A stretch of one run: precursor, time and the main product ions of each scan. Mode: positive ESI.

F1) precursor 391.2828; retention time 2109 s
71.077 Th, 135
113.097 Th, 270
148.979 Th, 906
166.933 Th, 201
233.134 Th, 26
251.146 Th, 15
261.007 Th, 243
277.848 Th, 11
279.123 Th, 999
328.377 Th, 16
331.153 Th, 14
373.281 Th, 66
374.279 Th, 11

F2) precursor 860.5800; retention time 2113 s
404.304 Th, 37
525.141 Th, 53
576.214 Th, 59
577.434 Th, 37
653.753 Th, 90
657.746 Th, 63
662.523 Th, 56
674.996 Th, 36
675.707 Th, 999
754.671 Th, 43
755.630 Th, 66
759.524 Th, 45
762.445 Th, 88
773.563 Th, 323
800.677 Th, 64
801.602 Th, 94
815.663 Th, 55
817.649 Th, 52
824.477 Th, 64
828.763 Th, 87
842.658 Th, 600
843.585 Th, 38

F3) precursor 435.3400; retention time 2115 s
95.086 Th, 42
98.984 Th, 999
105.954 Th, 25
107.987 Th, 28
109.100 Th, 46
149.022 Th, 146
150.026 Th, 99
151.029 Th, 34
155.011 Th, 37
208.951 Th, 75
210.948 Th, 121
212.946 Th, 48
236.949 Th, 32
237.867 Th, 23
255.861 Th, 28
370.713 Th, 33
376.830 Th, 53
394.842 Th, 160
398.898 Th, 27
402.813 Th, 30
417.165 Th, 29
417.375 Th, 46

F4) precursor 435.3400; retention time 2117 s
85.115 Th, 386
127.044 Th, 573
128.121 Th, 371
129.166 Th, 128
141.157 Th, 608
142.049 Th, 533
275.259 Th, 329
276.123 Th, 599
277.112 Th, 662
289.094 Th, 290
290.179 Th, 705
291.107 Th, 999
294.210 Th, 273
295.119 Th, 270
308.289 Th, 208
309.242 Th, 385
321.001 Th, 129
323.006 Th, 481
324.955 Th, 149
377.233 Th, 93
417.424 Th, 698
418.396 Th, 113

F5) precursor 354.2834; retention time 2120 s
103.056 Th, 999
175.104 Th, 698
291.294 Th, 11
294.344 Th, 10
309.207 Th, 48
318.217 Th, 11
336.395 Th, 118
337.267 Th, 326

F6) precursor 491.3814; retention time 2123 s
225.222 Th, 30
241.121 Th, 24
270.912 Th, 22
279.190 Th, 34
307.124 Th, 56
308.207 Th, 48
329.362 Th, 23
341.140 Th, 23
386.257 Th, 28
403.298 Th, 26
428.300 Th, 37
431.338 Th, 48
433.338 Th, 39
435.280 Th, 63
445.447 Th, 224
446.299 Th, 999
455.409 Th, 82
456.415 Th, 27
459.916 Th, 45
473.425 Th, 279
474.360 Th, 40
482.864 Th, 71

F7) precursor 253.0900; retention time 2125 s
125.081 Th, 26
129.169 Th, 20
135.152 Th, 30
147.145 Th, 21
149.161 Th, 22
151.148 Th, 32
155.122 Th, 30
161.075 Th, 31
169.113 Th, 54
175.062 Th, 20
177.105 Th, 64
179.134 Th, 19
193.004 Th, 107
195.065 Th, 317
197.164 Th, 110
207.239 Th, 119
211.013 Th, 539
211.897 Th, 41
217.125 Th, 141
217.787 Th, 49
225.036 Th, 35
235.129 Th, 999

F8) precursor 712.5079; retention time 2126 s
223.150 Th, 179
263.218 Th, 185
308.870 Th, 207
375.275 Th, 219
376.300 Th, 209
390.243 Th, 287
394.388 Th, 219
425.375 Th, 265
439.456 Th, 168
445.360 Th, 172
456.341 Th, 223
488.425 Th, 233
576.633 Th, 475
588.586 Th, 334
614.599 Th, 999
625.646 Th, 166
631.419 Th, 400
649.574 Th, 598
652.276 Th, 501
667.611 Th, 486
694.716 Th, 658
695.457 Th, 308

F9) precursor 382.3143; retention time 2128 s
103.055 Th, 999
144.099 Th, 31
175.093 Th, 584
217.177 Th, 45
222.237 Th, 32
253.223 Th, 33
284.346 Th, 38
307.168 Th, 51
319.317 Th, 27
322.347 Th, 71
323.398 Th, 36
336.213 Th, 26
337.300 Th, 293
338.237 Th, 38
339.213 Th, 41
340.331 Th, 39
341.251 Th, 29
346.190 Th, 76
347.223 Th, 29
364.266 Th, 823
365.316 Th, 200
366.123 Th, 24

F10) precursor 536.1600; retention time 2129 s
149.044 Th, 460
167.055 Th, 113
221.083 Th, 111
223.063 Th, 101
239.094 Th, 66
281.050 Th, 760
299.061 Th, 999
302.907 Th, 44
320.918 Th, 76
322.914 Th, 41
326.965 Th, 40
341.016 Th, 104
344.975 Th, 151
358.843 Th, 39
359.027 Th, 169
415.035 Th, 550
417.856 Th, 198
433.850 Th, 34
434.860 Th, 30
451.861 Th, 47
476.868 Th, 439
503.104 Th, 78

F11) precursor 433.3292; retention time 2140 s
85.088 Th, 335
99.103 Th, 149
125.967 Th, 17
127.085 Th, 541
141.040 Th, 676
148.981 Th, 101
167.043 Th, 18
275.077 Th, 922
287.253 Th, 15
289.097 Th, 999
293.130 Th, 260
307.152 Th, 221
320.941 Th, 16
322.892 Th, 15

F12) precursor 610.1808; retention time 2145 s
100.112 Th, 17
147.064 Th, 13
149.044 Th, 180
167.055 Th, 52
184.072 Th, 23
221.084 Th, 332
225.042 Th, 34
239.094 Th, 152
266.998 Th, 53
268.978 Th, 14
281.050 Th, 166
285.009 Th, 370
299.061 Th, 244
339.037 Th, 16
344.975 Th, 73
355.069 Th, 999
373.078 Th, 17
400.984 Th, 134
415.036 Th, 90
418.994 Th, 80
425.323 Th, 21
489.052 Th, 20

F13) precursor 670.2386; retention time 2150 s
207.021 Th, 42
223.008 Th, 121
280.990 Th, 37
355.041 Th, 999
355.861 Th, 35
369.164 Th, 102
371.018 Th, 874
407.158 Th, 127
408.133 Th, 49
429.145 Th, 62
445.094 Th, 457
463.170 Th, 295
464.164 Th, 152
519.239 Th, 50
571.482 Th, 79
572.540 Th, 44
577.192 Th, 77
592.248 Th, 51
593.193 Th, 739
607.164 Th, 177
625.548 Th, 58
652.447 Th, 57

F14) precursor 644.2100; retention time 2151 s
206.971 Th, 22
223.003 Th, 69
224.062 Th, 35
225.065 Th, 53
355.033 Th, 183
356.014 Th, 109
357.050 Th, 282
371.128 Th, 201
372.110 Th, 77
373.067 Th, 277
431.178 Th, 40
445.217 Th, 63
446.086 Th, 57
447.087 Th, 224
579.116 Th, 70
593.457 Th, 34
595.089 Th, 999
599.564 Th, 28
609.129 Th, 198
625.780 Th, 36
626.646 Th, 64
627.510 Th, 30

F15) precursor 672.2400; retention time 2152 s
206.953 Th, 90
223.050 Th, 102
355.011 Th, 452
356.001 Th, 233
357.120 Th, 764
371.192 Th, 263
372.131 Th, 220
373.061 Th, 506
431.174 Th, 96
445.129 Th, 111
446.136 Th, 149
447.138 Th, 358
573.552 Th, 120
579.236 Th, 73
594.386 Th, 134
595.097 Th, 999
595.762 Th, 79
609.239 Th, 280
612.771 Th, 96
653.641 Th, 91
654.691 Th, 217
655.608 Th, 140

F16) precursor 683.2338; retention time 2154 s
195.125 Th, 89
264.133 Th, 175
429.307 Th, 142
435.500 Th, 98
489.208 Th, 181
498.550 Th, 176
502.511 Th, 96
583.556 Th, 89
585.718 Th, 115
589.420 Th, 153
602.766 Th, 125
619.678 Th, 153
620.629 Th, 115
623.467 Th, 171
624.485 Th, 420
625.518 Th, 180
638.323 Th, 999
641.017 Th, 124
647.179 Th, 90
664.646 Th, 364
665.562 Th, 436
666.423 Th, 109

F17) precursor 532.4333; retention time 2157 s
93.003 Th, 26
100.112 Th, 999
111.054 Th, 27
145.035 Th, 25
221.090 Th, 27
223.178 Th, 28
228.256 Th, 27
293.240 Th, 29
311.978 Th, 30
319.255 Th, 24
355.417 Th, 26
375.170 Th, 366
431.233 Th, 305
438.708 Th, 30
444.764 Th, 27
472.873 Th, 108
482.588 Th, 26
487.293 Th, 91
490.879 Th, 72

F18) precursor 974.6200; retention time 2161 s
426.466 Th, 202
476.348 Th, 113
503.185 Th, 115
615.443 Th, 124
690.282 Th, 160
767.614 Th, 112
769.545 Th, 119
789.907 Th, 130
791.318 Th, 102
818.543 Th, 115
832.521 Th, 115
834.664 Th, 368
836.613 Th, 127
851.813 Th, 238
853.079 Th, 149
887.562 Th, 365
889.749 Th, 158
898.391 Th, 333
911.843 Th, 285
914.794 Th, 111
938.571 Th, 169
956.744 Th, 999

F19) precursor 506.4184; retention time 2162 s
137.113 Th, 23
155.102 Th, 126
212.999 Th, 20
283.049 Th, 21
289.061 Th, 39
307.152 Th, 36
340.224 Th, 27
387.388 Th, 33
412.308 Th, 24
419.243 Th, 28
425.350 Th, 46
427.222 Th, 34
443.338 Th, 106
446.244 Th, 45
447.307 Th, 29
461.245 Th, 999
470.216 Th, 61
487.659 Th, 47
488.426 Th, 214
489.417 Th, 57
490.289 Th, 32
497.449 Th, 24

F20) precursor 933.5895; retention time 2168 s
392.086 Th, 126
397.229 Th, 264
575.347 Th, 124
600.622 Th, 113
628.572 Th, 117
654.184 Th, 112
667.082 Th, 128
672.796 Th, 317
673.570 Th, 115
677.468 Th, 116
731.529 Th, 132
739.745 Th, 179
751.469 Th, 194
824.627 Th, 126
845.444 Th, 172
848.773 Th, 161
856.746 Th, 132
873.549 Th, 567
897.545 Th, 149
904.280 Th, 197
915.602 Th, 999
916.771 Th, 190

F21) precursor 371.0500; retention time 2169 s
111.064 Th, 22
128.959 Th, 87
146.998 Th, 84
194.982 Th, 170
237.067 Th, 29
241.081 Th, 117
253.117 Th, 12
259.167 Th, 274
283.027 Th, 11
287.003 Th, 14
294.971 Th, 128
307.327 Th, 12
310.925 Th, 107
312.999 Th, 24
314.196 Th, 15
315.158 Th, 12
325.185 Th, 32
326.254 Th, 25
328.994 Th, 999
353.160 Th, 213
355.026 Th, 458
355.719 Th, 10

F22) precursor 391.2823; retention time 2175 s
113.096 Th, 328
141.153 Th, 11
148.946 Th, 911
166.946 Th, 200
233.249 Th, 15
260.321 Th, 42
261.083 Th, 211
275.116 Th, 10
279.117 Th, 999
289.133 Th, 16
331.154 Th, 11
346.042 Th, 23
373.334 Th, 72
374.284 Th, 10

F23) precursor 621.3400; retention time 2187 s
161.097 Th, 50
173.063 Th, 28
188.999 Th, 13
225.002 Th, 150
229.014 Th, 91
239.022 Th, 171
271.258 Th, 31
281.082 Th, 35
285.126 Th, 16
295.181 Th, 32
335.184 Th, 37
337.145 Th, 151
338.076 Th, 13
351.266 Th, 46
415.179 Th, 999
416.152 Th, 63
433.127 Th, 38
509.274 Th, 98
565.263 Th, 367
566.305 Th, 19
603.597 Th, 33
604.515 Th, 13

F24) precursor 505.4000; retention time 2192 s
269.132 Th, 53
280.968 Th, 66
283.074 Th, 114
333.382 Th, 47
373.241 Th, 51
375.373 Th, 66
391.236 Th, 80
405.273 Th, 61
417.237 Th, 64
429.137 Th, 96
431.295 Th, 77
441.471 Th, 54
442.431 Th, 46
445.348 Th, 157
447.385 Th, 167
460.348 Th, 412
463.724 Th, 66
469.421 Th, 108
487.345 Th, 999
488.418 Th, 469
489.232 Th, 83
496.668 Th, 113

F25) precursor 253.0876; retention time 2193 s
59.088 Th, 188
95.092 Th, 36
123.046 Th, 96
125.126 Th, 42
137.152 Th, 54
151.035 Th, 57
157.169 Th, 44
161.067 Th, 40
163.106 Th, 39
169.026 Th, 38
177.040 Th, 45
189.134 Th, 47
192.987 Th, 132
195.015 Th, 499
197.166 Th, 74
207.097 Th, 169
208.973 Th, 38
210.939 Th, 810
217.216 Th, 185
225.174 Th, 41
235.141 Th, 999
235.977 Th, 39

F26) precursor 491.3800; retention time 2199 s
289.179 Th, 11
307.168 Th, 12
333.273 Th, 11
402.954 Th, 15
428.285 Th, 13
431.372 Th, 15
432.816 Th, 13
433.511 Th, 30
435.369 Th, 11
445.432 Th, 113
446.320 Th, 999
449.290 Th, 11
473.446 Th, 103
474.422 Th, 13

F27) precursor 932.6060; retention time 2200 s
283.042 Th, 245
361.431 Th, 88
384.098 Th, 122
498.207 Th, 85
619.624 Th, 101
626.740 Th, 86
627.744 Th, 261
651.530 Th, 113
660.533 Th, 100
671.693 Th, 145
672.721 Th, 999
692.477 Th, 92
740.495 Th, 90
756.630 Th, 111
770.777 Th, 139
834.547 Th, 130
843.570 Th, 126
854.396 Th, 234
872.618 Th, 269
874.962 Th, 140
896.753 Th, 179
914.746 Th, 502

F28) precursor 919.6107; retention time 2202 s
303.152 Th, 289
309.210 Th, 349
559.286 Th, 315
592.380 Th, 389
607.361 Th, 487
621.403 Th, 306
635.397 Th, 258
645.366 Th, 258
648.349 Th, 496
659.646 Th, 356
704.224 Th, 412
713.897 Th, 323
734.530 Th, 313
757.605 Th, 607
766.202 Th, 237
785.676 Th, 460
809.422 Th, 301
831.699 Th, 265
832.653 Th, 733
861.505 Th, 291
887.732 Th, 304
901.670 Th, 999

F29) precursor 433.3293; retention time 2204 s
99.106 Th, 131
127.067 Th, 471
141.055 Th, 566
148.994 Th, 244
275.067 Th, 999
275.915 Th, 22
288.263 Th, 76
289.132 Th, 923
290.016 Th, 16
293.139 Th, 153
307.177 Th, 162
321.006 Th, 33
322.884 Th, 30
415.383 Th, 15

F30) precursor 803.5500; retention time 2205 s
105.014 Th, 45
106.905 Th, 47
130.832 Th, 42
184.072 Th, 999
185.075 Th, 87
219.173 Th, 492
220.176 Th, 343
238.989 Th, 50
246.155 Th, 42
258.865 Th, 43
261.129 Th, 43
280.831 Th, 57
333.057 Th, 44
334.971 Th, 52
538.651 Th, 54
664.770 Th, 51
670.001 Th, 48
750.120 Th, 54
756.405 Th, 51

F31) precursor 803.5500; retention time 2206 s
184.053 Th, 26
203.013 Th, 53
204.123 Th, 46
219.091 Th, 999
220.088 Th, 743
221.110 Th, 192
505.428 Th, 21
559.996 Th, 14
561.172 Th, 51
562.254 Th, 31
617.542 Th, 27
618.595 Th, 113
673.366 Th, 14
674.217 Th, 31
728.604 Th, 19
729.524 Th, 76
730.546 Th, 128
743.676 Th, 17
745.418 Th, 15
784.276 Th, 14
785.621 Th, 325
786.520 Th, 611

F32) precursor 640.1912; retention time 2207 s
281.028 Th, 999
297.030 Th, 831
299.080 Th, 202
341.348 Th, 74
355.041 Th, 261
371.101 Th, 118
373.149 Th, 97
455.348 Th, 199
547.623 Th, 86
559.544 Th, 115
576.655 Th, 95
577.559 Th, 213
581.685 Th, 84
582.433 Th, 79
583.308 Th, 222
584.381 Th, 65
594.551 Th, 304
595.246 Th, 482
605.265 Th, 83
621.448 Th, 261
622.479 Th, 337
623.480 Th, 110

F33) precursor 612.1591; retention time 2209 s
100.112 Th, 85
149.044 Th, 289
221.083 Th, 400
222.084 Th, 118
223.079 Th, 179
239.095 Th, 135
281.051 Th, 145
282.052 Th, 77
283.048 Th, 115
285.008 Th, 381
286.009 Th, 185
287.006 Th, 264
299.060 Th, 210
300.061 Th, 78
301.059 Th, 119
344.977 Th, 76
355.068 Th, 630
356.068 Th, 407
357.066 Th, 999
402.981 Th, 168
417.037 Th, 105
420.995 Th, 123

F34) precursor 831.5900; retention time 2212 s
184.069 Th, 79
203.172 Th, 96
204.124 Th, 35
219.083 Th, 999
220.083 Th, 776
221.038 Th, 200
283.048 Th, 83
355.039 Th, 43
549.532 Th, 38
561.331 Th, 35
571.437 Th, 30
637.409 Th, 55
646.610 Th, 182
659.597 Th, 39
701.543 Th, 30
743.587 Th, 42
757.631 Th, 34
771.502 Th, 113
772.628 Th, 87
786.692 Th, 91
812.683 Th, 56
813.642 Th, 148

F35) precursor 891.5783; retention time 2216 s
531.429 Th, 32
595.523 Th, 41
611.336 Th, 131
619.889 Th, 37
631.832 Th, 43
640.507 Th, 81
649.447 Th, 49
705.561 Th, 36
706.670 Th, 180
787.776 Th, 44
793.664 Th, 36
799.494 Th, 49
803.597 Th, 50
804.534 Th, 34
806.601 Th, 999
810.781 Th, 51
815.636 Th, 56
828.735 Th, 59
832.669 Th, 43
833.571 Th, 37
844.563 Th, 67
873.615 Th, 236

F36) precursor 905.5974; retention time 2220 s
283.006 Th, 18
287.003 Th, 31
313.334 Th, 17
599.594 Th, 230
600.584 Th, 999
601.462 Th, 22
605.417 Th, 10
623.655 Th, 11
645.553 Th, 153
646.589 Th, 11
663.499 Th, 22
765.618 Th, 53
860.690 Th, 22

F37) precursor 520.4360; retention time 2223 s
121.159 Th, 70
141.087 Th, 92
169.121 Th, 113
282.096 Th, 89
285.152 Th, 120
390.305 Th, 102
419.288 Th, 111
421.350 Th, 78
423.237 Th, 128
433.521 Th, 77
441.291 Th, 104
446.430 Th, 80
447.467 Th, 91
457.291 Th, 230
460.396 Th, 220
462.247 Th, 136
475.389 Th, 999
476.424 Th, 72
485.341 Th, 92
502.419 Th, 832
503.382 Th, 740
504.143 Th, 173

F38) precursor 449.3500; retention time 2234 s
99.128 Th, 134
100.102 Th, 70
141.090 Th, 616
142.116 Th, 569
143.147 Th, 189
149.043 Th, 41
150.076 Th, 47
150.964 Th, 35
167.022 Th, 32
169.035 Th, 33
289.149 Th, 218
290.193 Th, 458
291.141 Th, 506
307.179 Th, 205
308.183 Th, 673
309.162 Th, 999
313.343 Th, 205
391.133 Th, 49
393.175 Th, 97
404.309 Th, 73
431.372 Th, 279
433.257 Th, 45

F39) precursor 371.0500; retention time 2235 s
106.090 Th, 14
111.039 Th, 14
129.017 Th, 93
147.047 Th, 75
161.054 Th, 18
194.975 Th, 222
203.082 Th, 17
237.075 Th, 14
241.111 Th, 98
259.177 Th, 268
286.979 Th, 25
294.985 Th, 125
311.008 Th, 101
313.048 Th, 36
314.251 Th, 41
315.242 Th, 29
325.241 Th, 57
326.256 Th, 28
328.257 Th, 21
329.004 Th, 999
353.033 Th, 245
355.103 Th, 214

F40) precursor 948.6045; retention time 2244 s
573.451 Th, 102
599.763 Th, 57
615.996 Th, 59
625.503 Th, 60
646.320 Th, 56
648.579 Th, 71
764.824 Th, 56
786.861 Th, 87
860.412 Th, 77
861.445 Th, 79
866.760 Th, 122
871.562 Th, 70
872.421 Th, 999
888.496 Th, 67
889.308 Th, 110
890.564 Th, 75
903.496 Th, 115
905.041 Th, 67
912.841 Th, 79
929.881 Th, 77
930.887 Th, 282
931.851 Th, 94

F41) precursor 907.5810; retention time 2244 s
95.085 Th, 18
121.100 Th, 13
203.051 Th, 26
203.178 Th, 11
265.007 Th, 39
283.018 Th, 999
339.287 Th, 57
441.236 Th, 14
625.515 Th, 103
647.496 Th, 144
665.508 Th, 21

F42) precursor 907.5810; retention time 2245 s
283.011 Th, 212
339.304 Th, 16
341.168 Th, 12
355.166 Th, 11
429.093 Th, 42
430.092 Th, 15
600.670 Th, 15
601.610 Th, 29
602.611 Th, 47
625.574 Th, 135
647.582 Th, 999
648.571 Th, 37
649.307 Th, 11
665.646 Th, 55
767.635 Th, 28
847.628 Th, 12
872.582 Th, 10
889.591 Th, 30

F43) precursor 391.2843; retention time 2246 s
113.065 Th, 300
123.041 Th, 13
141.108 Th, 12
148.973 Th, 999
166.942 Th, 267
232.993 Th, 22
261.108 Th, 164
279.081 Th, 943
289.206 Th, 10
328.238 Th, 15
331.290 Th, 16
346.233 Th, 14
355.340 Th, 14
373.204 Th, 80

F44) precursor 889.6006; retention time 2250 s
219.157 Th, 348
345.277 Th, 209
383.244 Th, 188
440.249 Th, 221
468.060 Th, 185
629.598 Th, 490
646.245 Th, 195
704.709 Th, 999
720.485 Th, 222
743.810 Th, 208
759.631 Th, 320
770.585 Th, 534
787.646 Th, 277
801.634 Th, 262
815.674 Th, 188
829.677 Th, 333
831.646 Th, 275
844.694 Th, 582
845.584 Th, 483
851.638 Th, 202
871.430 Th, 737
872.537 Th, 191

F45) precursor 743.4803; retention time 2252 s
176.877 Th, 22
194.911 Th, 909
219.997 Th, 20
260.179 Th, 20
306.096 Th, 25
307.125 Th, 13
347.184 Th, 15
413.252 Th, 29
487.383 Th, 42
489.232 Th, 14
505.331 Th, 15
507.362 Th, 19
524.299 Th, 47
525.268 Th, 81
549.522 Th, 718
550.438 Th, 15
571.499 Th, 999
589.498 Th, 95
602.622 Th, 14
645.598 Th, 26
683.513 Th, 16
725.697 Th, 38

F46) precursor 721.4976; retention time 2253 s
183.999 Th, 999
184.950 Th, 128
263.232 Th, 133
437.247 Th, 205
536.409 Th, 238
549.625 Th, 412
552.068 Th, 139
578.352 Th, 438
595.555 Th, 750
597.604 Th, 349
604.122 Th, 166
610.486 Th, 141
622.476 Th, 154
645.714 Th, 232
658.665 Th, 209
661.479 Th, 310
662.556 Th, 220
663.535 Th, 177
665.444 Th, 163
687.488 Th, 127
703.577 Th, 723
704.546 Th, 155

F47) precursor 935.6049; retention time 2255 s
217.079 Th, 90
426.204 Th, 41
549.284 Th, 78
562.464 Th, 126
577.346 Th, 999
594.321 Th, 52
595.570 Th, 65
615.241 Th, 58
640.566 Th, 246
684.524 Th, 64
763.489 Th, 48
797.755 Th, 148
814.658 Th, 87
815.701 Th, 160
816.620 Th, 68
817.705 Th, 58
856.659 Th, 54
872.676 Th, 67
873.844 Th, 47
888.528 Th, 51
899.598 Th, 67
917.567 Th, 281

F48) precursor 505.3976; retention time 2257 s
114.091 Th, 104
121.027 Th, 156
168.831 Th, 115
174.201 Th, 235
179.221 Th, 83
222.094 Th, 133
279.177 Th, 79
283.211 Th, 177
306.353 Th, 128
313.273 Th, 145
333.669 Th, 177
389.403 Th, 132
442.302 Th, 93
445.311 Th, 315
460.451 Th, 409
463.568 Th, 87
478.511 Th, 168
486.687 Th, 479
487.545 Th, 999
488.441 Th, 571
496.443 Th, 120
497.091 Th, 273

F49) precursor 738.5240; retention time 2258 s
184.107 Th, 255
245.966 Th, 113
279.199 Th, 110
375.288 Th, 353
445.212 Th, 107
528.818 Th, 118
548.627 Th, 116
553.524 Th, 228
565.640 Th, 100
566.523 Th, 642
597.606 Th, 344
602.565 Th, 279
621.572 Th, 184
639.530 Th, 106
640.636 Th, 326
657.707 Th, 283
675.503 Th, 409
680.547 Th, 172
693.564 Th, 226
720.586 Th, 999
721.528 Th, 262
729.024 Th, 145

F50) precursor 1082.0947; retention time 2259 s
457.366 Th, 11
542.493 Th, 11
573.033 Th, 211
601.137 Th, 713
601.897 Th, 13
903.490 Th, 14
919.445 Th, 14
993.750 Th, 11
1016.567 Th, 17
1059.914 Th, 23
1063.816 Th, 143
1065.029 Th, 999
1065.833 Th, 98

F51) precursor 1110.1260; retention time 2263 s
445.313 Th, 404
463.248 Th, 427
492.890 Th, 361
613.282 Th, 271
622.858 Th, 310
676.112 Th, 723
727.512 Th, 579
770.511 Th, 465
775.803 Th, 278
815.955 Th, 400
816.706 Th, 285
871.527 Th, 394
923.781 Th, 321
970.396 Th, 351
989.395 Th, 579
1022.020 Th, 267
1033.336 Th, 596
1035.764 Th, 262
1052.693 Th, 377
1053.626 Th, 323
1091.980 Th, 554
1092.628 Th, 999

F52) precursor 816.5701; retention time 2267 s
91.054 Th, 34
95.085 Th, 68
105.070 Th, 41
109.101 Th, 43
119.085 Th, 45
121.101 Th, 30
133.100 Th, 43
184.072 Th, 837
185.076 Th, 70
198.973 Th, 999
199.977 Th, 29
203.178 Th, 75
216.984 Th, 79
239.236 Th, 42
313.272 Th, 559
349.209 Th, 44
361.272 Th, 42
367.282 Th, 26
511.240 Th, 27
537.256 Th, 60
559.238 Th, 54
599.500 Th, 564

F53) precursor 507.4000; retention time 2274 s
141.134 Th, 57
155.085 Th, 95
224.910 Th, 76
253.046 Th, 131
289.273 Th, 56
307.191 Th, 57
308.161 Th, 49
335.109 Th, 48
367.283 Th, 62
409.376 Th, 47
419.267 Th, 62
444.462 Th, 67
447.376 Th, 238
448.513 Th, 275
449.455 Th, 103
451.312 Th, 59
461.453 Th, 145
462.346 Th, 999
471.378 Th, 149
477.222 Th, 122
489.422 Th, 833
507.395 Th, 122

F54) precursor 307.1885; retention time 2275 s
85.117 Th, 203
141.107 Th, 233
149.014 Th, 999
166.997 Th, 379
247.194 Th, 12
271.254 Th, 12
289.138 Th, 230
290.254 Th, 14

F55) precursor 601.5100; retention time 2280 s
161.102 Th, 16
203.130 Th, 40
204.170 Th, 45
247.217 Th, 21
263.187 Th, 28
265.195 Th, 86
269.199 Th, 35
270.284 Th, 60
271.178 Th, 16
312.226 Th, 15
313.223 Th, 504
314.216 Th, 999
315.239 Th, 547
315.882 Th, 17
319.225 Th, 65
321.344 Th, 27
344.239 Th, 25
368.334 Th, 17
527.544 Th, 30
573.065 Th, 54
583.410 Th, 94
584.423 Th, 17

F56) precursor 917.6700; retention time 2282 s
469.305 Th, 594
470.295 Th, 999
471.310 Th, 597
472.165 Th, 12
629.535 Th, 11
674.601 Th, 12
772.377 Th, 10
857.721 Th, 10
869.426 Th, 19
881.476 Th, 23
885.724 Th, 11
899.571 Th, 34
900.583 Th, 15

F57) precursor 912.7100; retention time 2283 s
358.204 Th, 140
548.338 Th, 195
625.571 Th, 127
649.684 Th, 999
652.588 Th, 273
671.447 Th, 177
727.714 Th, 676
750.582 Th, 128
766.693 Th, 280
771.873 Th, 138
782.600 Th, 157
792.602 Th, 192
814.537 Th, 134
825.729 Th, 138
826.689 Th, 269
839.302 Th, 175
849.417 Th, 155
854.346 Th, 128
855.594 Th, 137
867.798 Th, 240
894.676 Th, 769
895.711 Th, 226

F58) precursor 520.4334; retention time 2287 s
141.113 Th, 89
149.125 Th, 88
155.109 Th, 134
165.184 Th, 80
221.126 Th, 199
244.184 Th, 97
259.051 Th, 83
267.246 Th, 84
270.268 Th, 155
390.292 Th, 215
421.435 Th, 118
430.048 Th, 103
432.391 Th, 183
447.382 Th, 372
457.316 Th, 539
460.502 Th, 264
462.345 Th, 88
475.253 Th, 999
476.433 Th, 243
484.363 Th, 194
502.608 Th, 471
503.379 Th, 623

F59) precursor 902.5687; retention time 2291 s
286.967 Th, 778
455.280 Th, 604
456.377 Th, 999
469.408 Th, 905
470.307 Th, 807
597.234 Th, 154
603.629 Th, 299
647.445 Th, 156
717.678 Th, 254
731.054 Th, 138
766.639 Th, 189
791.485 Th, 200
804.744 Th, 146
815.644 Th, 382
816.876 Th, 157
842.672 Th, 135
843.545 Th, 178
844.634 Th, 180
852.665 Th, 139
884.058 Th, 251
884.764 Th, 509
885.809 Th, 361

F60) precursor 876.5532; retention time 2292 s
110.883 Th, 46
184.072 Th, 298
198.973 Th, 409
251.966 Th, 44
292.051 Th, 41
328.217 Th, 50
342.813 Th, 42
377.082 Th, 44
384.970 Th, 41
575.504 Th, 105
654.723 Th, 39
677.477 Th, 41
751.398 Th, 49
789.420 Th, 42
791.476 Th, 999

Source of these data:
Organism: Mus musculus
Instrument: LTQ Orbitrap Velos
Study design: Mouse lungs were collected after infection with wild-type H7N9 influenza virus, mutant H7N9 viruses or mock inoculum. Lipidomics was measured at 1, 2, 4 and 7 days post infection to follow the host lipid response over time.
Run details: time: 1 days; material: lung; method: lipidomics LC-MS/MS positive mode, LTQ Orbitrap Velos
Study: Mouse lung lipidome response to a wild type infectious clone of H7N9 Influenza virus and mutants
